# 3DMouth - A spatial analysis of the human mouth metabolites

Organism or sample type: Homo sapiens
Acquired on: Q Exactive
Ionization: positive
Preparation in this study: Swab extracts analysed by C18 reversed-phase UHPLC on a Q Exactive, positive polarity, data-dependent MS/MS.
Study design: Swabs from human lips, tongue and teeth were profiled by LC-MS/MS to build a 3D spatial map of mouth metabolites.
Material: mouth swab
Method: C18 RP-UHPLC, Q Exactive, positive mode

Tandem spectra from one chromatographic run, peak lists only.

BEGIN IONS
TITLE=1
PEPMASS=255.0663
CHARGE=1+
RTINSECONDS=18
255.0663 56
237.8842 150
212.8516 403
196.8805 325
196.8599 669
181.9641 60
180.9071 85
172.9546 77
158.9235 63
137.9718 201
136.9420 126
124.0773 96
123.0568 76
114.8947 394
114.0925 36
112.8960 999
94.9311 75
85.0297 64
END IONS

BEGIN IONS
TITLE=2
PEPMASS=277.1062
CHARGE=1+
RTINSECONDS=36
262.0179 161
251.0798 911
251.0504 144
233.0698 999
208.0428 146
207.0538 597
200.0401 68
184.0454 257
181.0407 136
174.0604 72
173.0824 66
163.0277 394
156.0478 755
149.0232 667
119.0025 64
114.1294 198
85.0294 67
84.9124 115
END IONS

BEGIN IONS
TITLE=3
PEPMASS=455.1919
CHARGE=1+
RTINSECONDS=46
455.1881 999
249.0600 7
248.0636 6
247.0590 107
247.0356 6
END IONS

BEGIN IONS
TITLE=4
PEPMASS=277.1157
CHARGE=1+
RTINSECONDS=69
277.1158 999
272.9240 28
262.1200 22
261.1365 26
254.9152 33
253.8845 26
250.0530 33
213.9252 32
192.0794 168
173.0834 66
155.0724 64
149.0233 368
111.0451 32
103.0401 24
89.0611 24
88.0762 712
87.0453 20
84.9611 22
END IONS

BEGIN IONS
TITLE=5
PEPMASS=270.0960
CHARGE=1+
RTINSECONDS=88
270.0958 530
266.9144 21
253.1667 20
192.9138 24
191.0396 94
186.2243 80
182.0360 65
149.0730 65
146.0243 23
133.0873 20
128.0715 21
123.0918 999
108.0695 26
106.0661 40
103.0768 53
97.0293 24
85.0297 66
84.9606 21
END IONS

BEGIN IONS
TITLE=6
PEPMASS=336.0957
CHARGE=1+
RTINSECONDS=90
319.1195 190
214.0618 999
END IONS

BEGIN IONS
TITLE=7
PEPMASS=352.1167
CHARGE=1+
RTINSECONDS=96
352.1165 999
333.3706 13
81.1082 11
END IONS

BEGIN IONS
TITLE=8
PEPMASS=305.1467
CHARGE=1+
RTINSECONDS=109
259.0796 108
253.8854 116
231.0468 105
208.0597 116
189.0643 291
173.0825 105
155.1198 162
155.0714 164
145.0736 999
139.0740 118
130.0509 187
END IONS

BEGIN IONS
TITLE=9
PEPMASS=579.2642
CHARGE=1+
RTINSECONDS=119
302.1298 166
301.1266 999
215.0630 27
214.0585 229
END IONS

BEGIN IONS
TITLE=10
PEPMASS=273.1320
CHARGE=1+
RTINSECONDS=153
269.0448 43
251.0339 60
241.0489 47
229.1105 30
223.0387 54
218.0569 22
201.0463 110
200.0429 999
200.0173 34
155.0722 34
149.0728 40
126.0915 43
123.0933 27
111.0456 18
84.9602 33
END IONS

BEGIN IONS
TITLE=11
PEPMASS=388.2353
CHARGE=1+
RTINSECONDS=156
371.2086 35
353.1985 44
235.0995 50
223.0997 34
191.0734 53
179.0733 76
173.0809 40
155.0702 145
148.1048 43
147.1015 475
147.0471 167
140.0681 44
135.0472 232
121.0318 40
109.0318 89
104.0791 71
103.0757 999
95.0163 64
END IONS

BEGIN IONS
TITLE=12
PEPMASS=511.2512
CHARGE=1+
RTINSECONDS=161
511.2510 999
510.2680 9
END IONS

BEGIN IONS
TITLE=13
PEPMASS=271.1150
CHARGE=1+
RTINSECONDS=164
229.0950 107
228.0914 714
192.0825 64
191.0792 76
186.2223 43
173.0833 238
173.0676 37
155.0700 162
151.0618 60
149.0711 111
129.0670 132
129.0569 41
124.0968 100
124.0773 199
123.0932 999
108.0695 65
103.0767 73
85.0289 126
END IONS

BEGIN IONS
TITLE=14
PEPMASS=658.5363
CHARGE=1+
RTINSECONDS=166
538.9608 53
473.8372 48
470.8915 56
468.0060 45
446.3872 48
380.0427 93
351.0525 47
304.9357 44
266.0434 374
236.0381 58
232.1588 44
224.0004 155
223.9807 50
205.9870 999
196.0047 83
175.9790 399
153.9575 73
135.9465 74
END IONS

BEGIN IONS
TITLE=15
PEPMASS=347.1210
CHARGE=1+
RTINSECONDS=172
347.1209 999
303.1370 6
175.0452 10
133.0873 6
89.0601 10
END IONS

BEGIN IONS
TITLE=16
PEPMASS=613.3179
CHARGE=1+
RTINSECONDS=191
613.3188 999
END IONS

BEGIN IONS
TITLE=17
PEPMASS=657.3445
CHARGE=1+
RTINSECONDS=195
657.3448 999
657.2380 32
END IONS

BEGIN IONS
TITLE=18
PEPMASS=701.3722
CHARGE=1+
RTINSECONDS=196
701.3710 999
END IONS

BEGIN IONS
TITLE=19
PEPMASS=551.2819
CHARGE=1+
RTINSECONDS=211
551.2821 999
550.2784 9
END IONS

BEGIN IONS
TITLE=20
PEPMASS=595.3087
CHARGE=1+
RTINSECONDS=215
595.3083 999
595.2180 37
594.3101 11
END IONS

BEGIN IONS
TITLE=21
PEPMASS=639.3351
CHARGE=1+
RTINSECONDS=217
639.3345 999
331.1255 6
END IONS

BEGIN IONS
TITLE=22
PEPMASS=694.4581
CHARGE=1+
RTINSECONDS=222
297.1902 13
253.1639 19
209.1379 15
191.1277 32
148.1047 35
147.1014 448
133.0859 23
131.1066 16
117.0912 27
104.0789 54
103.0757 999
89.0602 41
87.0445 23
END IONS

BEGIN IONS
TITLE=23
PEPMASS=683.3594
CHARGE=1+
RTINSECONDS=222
683.3606 999
682.3580 13
END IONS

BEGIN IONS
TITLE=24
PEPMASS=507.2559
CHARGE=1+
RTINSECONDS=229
507.2562 999
155.0724 5
END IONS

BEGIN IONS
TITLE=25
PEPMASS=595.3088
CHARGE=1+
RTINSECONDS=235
595.3083 999
END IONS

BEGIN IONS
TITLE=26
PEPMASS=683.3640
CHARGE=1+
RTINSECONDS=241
683.3604 999
END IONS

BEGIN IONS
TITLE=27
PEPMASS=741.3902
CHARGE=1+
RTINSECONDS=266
477.2335 52
433.2071 84
389.1801 104
261.1331 143
217.1068 286
199.0964 44
174.0868 41
173.0807 416
156.0758 80
155.0701 999
137.0615 69
133.0860 112
129.0547 72
127.0754 51
111.0456 157
89.0602 266
87.0455 36
83.0505 70
END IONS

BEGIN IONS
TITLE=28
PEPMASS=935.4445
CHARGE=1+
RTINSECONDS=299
935.4446 999
719.3617 6
155.0700 14
END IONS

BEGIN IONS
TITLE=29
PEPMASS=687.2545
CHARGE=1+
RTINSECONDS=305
489.1738 91
389.1860 95
361.1180 171
288.1366 86
273.0649 283
261.1374 140
251.0841 342
219.0763 412
217.1070 400
173.0808 355
155.0701 999
149.0728 132
129.0926 116
129.0563 110
111.0444 271
103.0768 175
89.0611 143
83.0505 89
END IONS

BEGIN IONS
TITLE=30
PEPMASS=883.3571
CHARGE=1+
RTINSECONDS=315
883.3567 999
735.2983 23
717.2957 13
709.3179 20
561.2599 15
435.1836 14
433.2060 43
389.1795 27
261.1328 26
219.0762 110
217.1068 121
199.0992 13
173.0807 90
155.0701 296
149.0727 16
129.0563 15
111.0456 43
83.0504 18
END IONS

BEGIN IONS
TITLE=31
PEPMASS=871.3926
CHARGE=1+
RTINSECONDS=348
871.3921 999
217.1066 6
173.0807 6
155.0722 17
END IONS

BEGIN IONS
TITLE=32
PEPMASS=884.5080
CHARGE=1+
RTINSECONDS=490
311.0979 58
293.1594 22
251.1126 30
227.0221 30
225.0427 108
207.0865 49
181.0709 39
155.0701 23
147.1014 224
147.0472 43
133.0860 22
107.0537 18
104.0790 56
103.0757 999
95.0162 27
91.0578 44
89.0601 43
87.0445 23
END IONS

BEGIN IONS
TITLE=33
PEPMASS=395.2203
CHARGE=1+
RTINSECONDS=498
367.1983 396
351.1834 287
350.1907 230
349.1880 906
333.1730 335
331.1773 956
313.1663 240
203.0210 295
191.0238 250
191.0038 240
189.0055 999
177.0080 466
174.9923 744
173.0106 541
158.9971 247
131.0001 223
116.9860 233
116.9721 429
END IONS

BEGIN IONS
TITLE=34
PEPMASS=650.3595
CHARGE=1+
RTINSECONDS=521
650.3591 47
281.1049 59
255.0894 61
251.1124 50
237.0788 132
226.0431 39
225.0425 192
207.0864 80
191.0730 32
181.0707 40
159.1014 35
147.1014 278
147.0471 33
115.0755 32
104.0789 51
103.0756 999
91.0578 39
89.0601 32
END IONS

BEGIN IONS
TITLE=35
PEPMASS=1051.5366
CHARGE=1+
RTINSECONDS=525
1051.5315 999
447.3559 14
344.9802 6
299.0659 13
225.0461 13
181.0734 6
167.0562 6
148.1066 8
147.1015 87
147.0472 25
133.0876 26
117.0921 12
104.0791 36
103.0756 453
95.0164 26
91.0584 6
89.0611 40
87.0452 15
END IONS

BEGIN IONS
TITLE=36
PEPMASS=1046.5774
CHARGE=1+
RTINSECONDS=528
385.1168 24
300.0620 36
299.0612 140
237.0791 46
225.0425 41
207.0866 29
181.0709 45
167.0553 36
147.1014 230
147.0472 47
133.0859 24
117.0926 21
115.0754 21
104.0802 47
103.0757 999
95.0173 25
89.0602 49
87.0445 26
END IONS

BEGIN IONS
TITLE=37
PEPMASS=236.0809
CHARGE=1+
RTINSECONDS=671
236.0802 359
231.9369 212
219.9334 94
214.9261 70
214.0854 108
213.9224 999
203.9384 238
201.9227 231
193.1000 48
185.9306 57
183.9146 157
181.0404 49
173.0830 67
172.9797 52
169.9327 224
163.0300 109
155.0701 269
84.9610 72
END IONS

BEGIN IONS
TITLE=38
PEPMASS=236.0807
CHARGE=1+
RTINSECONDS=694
236.0803 140
231.9327 163
226.8960 22
219.9330 127
214.9261 78
214.0885 34
213.9223 999
203.9380 206
201.9224 221
193.0995 37
185.9302 51
183.9118 169
173.0826 47
169.9327 220
163.0298 47
155.0701 148
111.0456 51
101.0607 21
END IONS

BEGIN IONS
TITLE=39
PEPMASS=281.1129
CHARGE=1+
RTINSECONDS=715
259.8982 170
253.8832 73
237.0870 374
236.8829 88
231.9021 89
226.8956 71
220.0832 184
219.0804 999
208.8868 75
193.1005 258
175.0519 80
150.0286 95
149.0724 65
147.0564 76
121.0780 51
107.0709 342
89.0613 347
84.9611 96
END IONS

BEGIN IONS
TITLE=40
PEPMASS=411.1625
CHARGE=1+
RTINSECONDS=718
411.1621 999
301.1440 26
END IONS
